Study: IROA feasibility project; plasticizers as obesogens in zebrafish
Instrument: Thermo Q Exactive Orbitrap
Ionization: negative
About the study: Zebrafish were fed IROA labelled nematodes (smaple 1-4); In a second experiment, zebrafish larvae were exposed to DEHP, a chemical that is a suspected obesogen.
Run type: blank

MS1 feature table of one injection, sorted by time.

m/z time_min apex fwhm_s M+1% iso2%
84.009 2.35 1.7e4 11 - -
232.914 2.35 5.1e3 2 - -
111.973 2.35 1.0e4 3 - -
310.932 2.36 4.6e3 6 - -
88.899 2.36 3.9e4 2 - -
268.953 2.36 1.0e4 1 - -
83.024 2.37 8.1e3 4 - -
366.860 2.37 5.1e3 1 - -
184.970 2.37 4.5e3 1 - -
256.955 2.38 9.1e3 2 - -
229.916 2.38 4.5e3 12 - -
188.932 2.39 9.5e3 2 - -
328.907 2.39 9.0e3 2 - -
198.894 2.39 4.7e3 2 - -
146.946 2.40 1.1e4 3 - -
219.893 2.40 1.1e4 3 - -
178.977 2.41 5.4e3 4 - -
233.905 2.41 4.8e3 11 - -
374.912 2.41 5.3e3 4 - -
88.902 2.42 2.4e4 3 - -
121.030 2.42 7.3e3 2 - -
229.916 2.43 4.5e3 2 - -
248.961 2.43 9.3e3 2 - -
302.898 2.43 4.7e3 2 - -
530.880 2.44 9.3e3 1 - -
323.901 2.44 5.2e3 2 - -
254.884 2.45 1.3e4 3 - -
246.944 2.45 5.2e3 3 - -
78.958 2.45 1.2e4 1 - -
82.971 2.45 5.4e3 12 - -
157.979 2.45 4.5e3 1 - -
100.985 2.46 1.1e4 2 - -
146.946 2.46 1.0e4 3 - -
136.909 2.46 9.2e3 2 - -
259.877 2.46 1.7e4 1 - -
89.024 2.46 1.5e4 9 - -
230.907 2.46 7.8e3 4 - -
310.932 2.47 8.1e3 5 - -
232.914 2.47 4.6e3 6 - -
134.865 2.47 5.0e3 8 - -
104.953 2.49 8.9e3 4 - -
290.947 2.49 5.0e3 11 - -
224.963 2.49 8.3e3 2 - -
132.030 2.50 8.6e3 5 - -
118.015 2.50 1.4e4 1 - -
103.003 2.51 9.6e3 3 - -
144.976 2.51 5.2e3 11 - -
246.945 2.51 8.9e3 2 - -
176.961 2.51 8.3e3 2 - -
146.946 2.52 8.6e3 1 - -
111.973 2.52 4.9e3 3 - -
274.352 2.52 5.0e3 2 - -
152.978 2.53 9.8e3 1 - -
146.946 2.54 1.0e4 2 - -
198.894 2.54 9.3e3 3 - -
184.970 2.54 4.9e3 9 - -
121.030 2.54 4.8e3 6 - -
132.995 2.55 1.0e4 2 - -
246.971 2.55 4.5e3 4 - -
219.893 2.56 9.8e3 2 - -
178.958 2.56 9.1e3 6 - -
114.019 2.56 5.1e3 5 - -
113.989 2.57 1.3e4 6 - -
88.901 2.57 2.7e4 4 - -
162.988 2.57 4.5e3 1 - -
180.973 2.58 3.6e4 1 - -
196.921 2.58 3.4e4 1 - -
164.957 2.58 2.6e4 2 - -
158.978 2.58 2.3e4 1 - -
178.884 2.58 2.3e4 2 - -
175.959 2.58 2.2e4 3 - -
162.982 2.58 1.9e4 1 - -
146.946 2.58 1.8e4 3 - -
166.925 2.58 1.5e4 1 - -
172.970 2.58 1.5e4 1 - -
138.965 2.58 1.5e4 1 - -
164.836 2.58 1.3e4 1 - -
148.025 2.58 1.3e4 1 - -
170.941 2.58 1.3e4 1 - -
202.969 2.58 1.3e4 3 - -
222.936 2.58 1.1e4 1 - -
178.949 2.58 1.1e4 3 - -
178.977 2.58 1.1e4 1 - -
157.979 2.58 1.0e4 1 - -
144.976 2.58 9.7e3 1 - -
208.917 2.58 9.1e3 3 - -
134.865 2.58 8.3e3 3 - -
229.963 2.58 5.4e3 2 - -
191.931 2.58 4.9e3 2 - -
133.014 2.58 9.0e3 3 - -
306.944 2.59 5.0e3 3 - -
188.933 2.61 9.2e3 2 - -
111.973 2.62 8.9e3 3 - -
268.953 2.63 8.5e3 1 - -
82.971 2.63 4.9e3 5 - -
186.917 2.64 4.8e3 5 - -
208.947 2.64 8.9e3 2 - -
132.030 2.64 5.0e3 9 - -
340.938 2.65 1.0e4 3 - -
94.980 2.65 5.2e3 3 - -
238.877 2.65 9.1e3 2 - -
232.914 2.65 5.1e3 9 - -
89.077 2.66 1.3e4 2 - -
222.947 2.66 8.8e3 4 - -
130.015 2.66 5.1e3 11 - -
246.971 2.66 4.6e3 1 - -
156.962 2.66 4.6e3 2 - -
118.992 2.67 7.6e3 8 - -
198.894 2.67 4.6e3 3 - -
224.963 2.69 9.7e3 1 - -
424.920 2.69 1.5e4 11 - -
88.902 2.70 2.7e4 2 - -
100.985 2.70 9.5e3 8 - -
146.946 2.71 1.0e4 3 - -
208.917 2.71 9.1e3 1 - -
178.977 2.71 4.8e3 2 - -
80.974 2.72 1.8e4 12 - -
238.891 2.72 1.3e4 5 - -
318.870 2.72 4.9e3 4 - -
328.907 2.73 9.2e3 1 - -
152.978 2.74 1.3e4 2 - -
222.947 2.74 9.6e3 3 - -
290.948 2.74 8.2e3 7 - -
115.015 2.74 4.7e3 4 - -
148.954 2.74 1.2e4 2 - -
104.953 2.74 8.8e3 6 - -
302.897 2.74 8.4e3 1 - -
156.962 2.74 4.9e3 7 - -
132.868 2.75 1.1e4 2 - -
246.944 2.75 5.4e3 3 - -
146.946 2.76 9.1e3 3 - -
133.014 2.76 8.9e3 8 - -
171.910 2.76 8.2e3 5 - -
166.924 2.76 5.0e3 11 - -
219.893 2.77 5.2e3 4 - -
308.915 2.77 4.9e3 4 - -
290.947 2.77 8.2e3 3 - -
144.975 2.77 4.8e3 2 - -
530.883 2.78 9.3e3 1 - -
98.024 2.78 9.0e3 11 - -
93.008 2.78 1.6e4 6 - -
246.970 2.78 8.3e3 1 - -
188.933 2.79 4.9e3 12 - -
352.931 2.80 5.2e3 4 - -
114.019 2.80 8.2e3 9 - -
111.973 2.80 5.2e3 10 - -
260.897 2.80 1.0e4 1 - -
146.946 2.81 1.0e4 1 - -
172.970 2.81 1.0e4 3 - -
374.912 2.81 9.8e3 2 - -
307.929 2.83 1.6e4 8 - -
100.985 2.83 1.0e4 2 - -
232.914 2.83 4.5e3 3 - -
118.994 2.84 4.5e3 3 - -
136.910 2.84 4.5e3 3 - -
259.876 2.85 1.3e4 7 - -
328.907 2.85 8.8e3 5 - -
231.932 2.85 7.9e3 6 - -
231.978 2.85 4.9e3 7 - -
92.007 2.86 2.7e4 30 - -
146.946 2.86 1.1e4 6 - -
130.014 2.86 4.4e3 3 - -
238.878 2.87 1.2e4 1 - -
222.947 2.87 5.3e3 11 - -
202.969 2.87 1.4e4 1 - -
231.894 2.88 1.0e4 2 - -
246.944 2.88 8.0e3 13 - -
146.923 2.89 4.8e3 1 - -
100.988 2.89 2.9e4 31 - -
284.917 2.89 1.2e4 3 - -
100.985 2.89 8.0e3 2 - -
78.958 2.90 1.1e4 2 - -
198.894 2.90 7.4e3 3 - -
222.936 2.90 8.1e3 13 - -
88.899 2.91 2.8e4 3 - -
132.030 2.91 4.9e3 9 - -
140.986 2.91 5.6e3 17 - -
231.978 2.92 8.6e3 2 - -
290.948 2.92 8.5e3 3 - -
93.008 2.92 1.5e4 6 - -
419.907 2.92 4.5e3 2 - -
215.010 2.94 9.8e3 9 - -
178.977 2.94 8.5e3 3 - -
156.962 2.94 4.5e3 7 - -
304.914 2.96 1.2e4 1 - -
328.907 2.96 5.4e3 3 - -
302.899 2.97 4.7e3 8 - -
162.839 2.97 3.0e4 3 - -
202.941 2.97 2.7e4 12 - -
164.957 2.97 2.4e4 2 - -
158.979 2.97 2.4e4 1 - -
175.959 2.97 2.0e4 3 - -
238.891 2.97 1.8e4 5 - -
178.884 2.97 1.7e4 2 - -
162.982 2.97 1.6e4 1 - -
170.941 2.97 1.6e4 1 - -
146.946 2.97 1.4e4 2 - -
157.979 2.97 1.3e4 2 - -
208.947 2.97 1.3e4 1 - -
178.957 2.97 1.2e4 2 - -
166.924 2.97 1.1e4 2 - -
150.963 2.97 1.1e4 2 - -
121.030 2.97 1.1e4 2 - -
221.941 2.97 1.1e4 3 - -
176.961 2.97 9.4e3 2 - -
216.939 2.97 4.8e3 4 - -
186.917 2.98 4.8e3 3 - -
130.014 2.99 4.6e3 2 - -
232.914 2.99 5.0e3 9 - -
114.019 3.00 4.8e3 5 - -
103.014 3.00 1.5e4 3 - -
118.992 3.00 8.1e3 15 - -
88.901 3.01 3.1e4 4 - -
144.944 3.02 4.5e3 7 - -
231.894 3.02 7.6e3 5 - -
133.014 3.02 5.1e3 19 - -
100.988 3.03 2.5e4 9 - -
146.946 3.03 1.0e4 3 - -
238.878 3.03 9.3e3 3 - -
198.894 3.03 9.8e3 5 - -
171.910 3.03 5.4e3 3 - -
111.973 3.04 8.8e3 4 - -
530.881 3.05 9.7e3 2 - -
232.914 3.05 4.7e3 2 - -
254.884 3.05 1.3e4 1 - -
219.893 3.05 9.0e3 8 - -
157.979 3.05 7.9e3 1 - -
136.910 3.07 5.0e3 3 - -
88.899 3.07 3.9e4 1 - -
100.985 3.07 1.1e4 1 - -
312.895 3.07 1.0e4 2 - -
259.876 3.07 1.4e4 2 - -
178.884 3.07 1.3e4 1 - -
98.024 3.08 5.1e3 5 - -
340.937 3.08 4.5e3 3 - -
246.970 3.09 4.6e3 2 - -
93.008 3.09 1.6e4 4 - -
208.917 3.11 8.4e3 2 - -
130.014 3.11 5.1e3 5 - -
136.909 3.11 4.8e3 3 - -
111.973 3.11 4.5e3 2 - -
132.030 3.12 8.3e3 4 - -
440.886 3.12 4.9e3 3 - -
88.899 3.13 2.6e4 2 - -
198.894 3.13 9.6e3 3 - -
231.978 3.13 8.7e3 8 - -
83.024 3.13 5.5e3 8 - -
254.884 3.13 1.1e4 1 - -
78.958 3.13 1.0e4 2 - -
88.901 3.13 3.9e4 1 - -
100.988 3.15 2.8e4 4 - -
103.014 3.15 1.4e4 3 - -
164.957 3.15 1.3e4 4 - -
304.914 3.15 1.1e4 4 - -
290.948 3.15 1.0e4 5 - -
118.992 3.15 9.0e3 7 - -
227.900 3.15 4.7e3 3 - -
246.944 3.16 7.5e3 4 - -
246.970 3.16 4.5e3 5 - -
260.897 3.17 9.3e3 3 - -
114.019 3.18 5.4e3 4 - -
208.917 3.19 4.6e3 4 - -
130.014 3.19 4.7e3 2 - -
98.024 3.19 8.8e3 2 - -
121.030 3.19 4.8e3 9 - -
118.987 3.20 1.4e4 1 - -
89.077 3.20 1.3e4 2 - -
140.986 3.20 5.2e3 4 - -
115.999 3.20 4.7e3 1 - -
231.932 3.21 5.1e3 17 - -
146.946 3.21 1.2e4 2 - -
238.878 3.21 8.3e3 3 - -
100.985 3.22 9.3e3 1 - -
111.973 3.23 4.9e3 8 - -
259.876 3.24 1.8e4 2 - -
220.949 3.24 4.7e3 3 - -
440.886 3.24 8.3e3 2 - -
132.030 3.24 8.5e3 7 - -
92.007 3.25 2.8e4 28 - -
113.989 3.25 1.2e4 5 - -
170.942 3.25 1.1e4 1 - -
146.946 3.25 1.0e4 4 - -
286.933 3.25 4.5e3 2 - -
94.980 3.26 8.3e3 2 - -
450.839 3.26 4.9e3 3 - -
188.933 3.26 4.7e3 11 - -
114.019 3.26 8.2e3 1 - -
256.956 3.27 1.3e4 1 - -
232.914 3.27 5.3e3 6 - -
118.014 3.27 1.3e4 2 - -
198.894 3.27 8.8e3 5 - -
310.932 3.27 4.5e3 5 - -
132.868 3.28 5.3e3 17 - -
175.959 3.28 1.7e4 4 - -
178.957 3.28 1.2e4 1 - -
231.894 3.28 8.6e3 4 - -
148.943 3.28 7.5e3 2 - -
219.893 3.28 5.2e3 3 - -
171.910 3.28 4.6e3 10 - -
340.937 3.29 4.9e3 3 - -
100.988 3.29 3.2e4 9 - -
164.957 3.29 2.1e4 1 - -
158.979 3.29 1.8e4 2 - -
307.928 3.29 1.7e4 4 - -
178.884 3.29 1.6e4 2 - -
202.970 3.29 1.5e4 2 - -
298.916 3.29 1.3e4 1 - -
152.978 3.29 1.3e4 2 - -
222.947 3.29 1.2e4 3 - -
178.977 3.29 1.2e4 1 - -
178.949 3.29 1.2e4 2 - -
150.962 3.29 1.2e4 1 - -
138.964 3.29 1.1e4 1 - -
208.917 3.29 8.3e3 2 - -
229.963 3.29 5.6e3 2 - -
156.963 3.29 5.0e3 5 - -
146.923 3.29 4.7e3 5 - -
286.933 3.29 4.6e3 4 - -
82.971 3.30 9.1e3 2 - -
133.014 3.30 8.3e3 5 - -
184.970 3.30 5.0e3 7 - -
248.960 3.31 5.0e3 17 - -
224.963 3.32 1.0e4 2 - -
328.907 3.33 1.0e4 2 - -
260.897 3.33 5.2e3 14 - -
101.007 3.33 5.0e3 3 - -
306.944 3.33 4.9e3 6 - -
88.901 3.33 2.8e4 1 - -
310.931 3.33 8.8e3 1 - -
98.024 3.34 5.3e3 6 - -
232.914 3.34 4.7e3 1 - -
111.973 3.34 8.9e3 8 - -
198.894 3.35 1.1e4 4 - -
89.075 3.35 3.0e4 1 - -
121.030 3.36 9.2e3 4 - -
259.875 3.36 1.8e4 8 - -
146.947 3.36 1.2e4 1 - -
144.976 3.36 9.5e3 2 - -
78.958 3.37 1.3e4 1 - -
352.931 3.37 4.9e3 4 - -
208.947 3.38 9.7e3 5 - -
530.880 3.38 9.4e3 2 - -
340.937 3.38 4.5e3 9 - -
219.893 3.39 7.7e3 11 - -
92.007 3.39 2.5e4 6 - -
320.887 3.39 1.1e4 3 - -
114.019 3.39 5.2e3 1 - -
172.970 3.40 9.2e3 1 - -
146.946 3.40 1.0e4 1 - -
312.895 3.41 1.1e4 1 - -
89.077 3.41 2.2e4 2 - -
144.944 3.41 4.5e3 3 - -
208.917 3.42 7.7e3 4 - -
78.958 3.42 1.3e4 2 - -
115.015 3.43 4.8e3 2 - -
121.030 3.43 5.3e3 5 - -
82.971 3.44 1.0e4 2 - -
180.999 3.44 4.6e3 3 - -
232.914 3.45 5.5e3 4 - -
171.910 3.45 5.0e3 4 - -
318.871 3.45 7.4e3 4 - -
130.014 3.45 4.9e3 4 - -
215.010 3.47 1.0e4 2 - -
229.915 3.48 5.5e3 5 - -
184.970 3.48 4.9e3 6 - -
310.931 3.48 4.4e3 2 - -
238.878 3.48 1.2e4 1 - -
103.003 3.48 9.9e3 2 - -
302.899 3.48 4.7e3 2 - -
222.936 3.49 9.6e3 1 - -
344.880 3.50 1.6e4 7 - -
118.992 3.50 6.6e3 6 - -
162.982 3.50 1.1e4 4 - -
133.014 3.50 9.5e3 2 - -
111.973 3.50 4.6e3 5 - -
259.876 3.51 1.6e4 3 - -
231.931 3.51 9.3e3 1 - -
132.030 3.51 5.0e3 4 - -
134.865 3.51 4.9e3 4 - -
227.900 3.52 4.8e3 3 - -
162.839 3.52 1.3e4 2 - -
158.978 3.52 1.5e4 1 - -
146.946 3.52 1.1e4 3 - -
138.965 3.52 8.9e3 4 - -
198.894 3.52 8.8e3 2 - -
246.970 3.52 8.2e3 5 - -
140.986 3.53 9.1e3 1 - -
100.985 3.53 1.0e4 2 - -
258.916 3.53 9.4e3 2 - -
88.901 3.54 3.3e4 3 - -
246.944 3.55 1.2e4 1 - -
221.941 3.55 1.0e4 1 - -
308.915 3.55 4.9e3 6 - -
146.946 3.55 1.1e4 1 - -
208.947 3.55 9.4e3 1 - -
82.971 3.56 9.0e3 8 - -
260.898 3.57 5.3e3 6 - -
115.015 3.57 4.8e3 5 - -
146.946 3.57 9.5e3 1 - -
440.884 3.57 4.7e3 2 - -
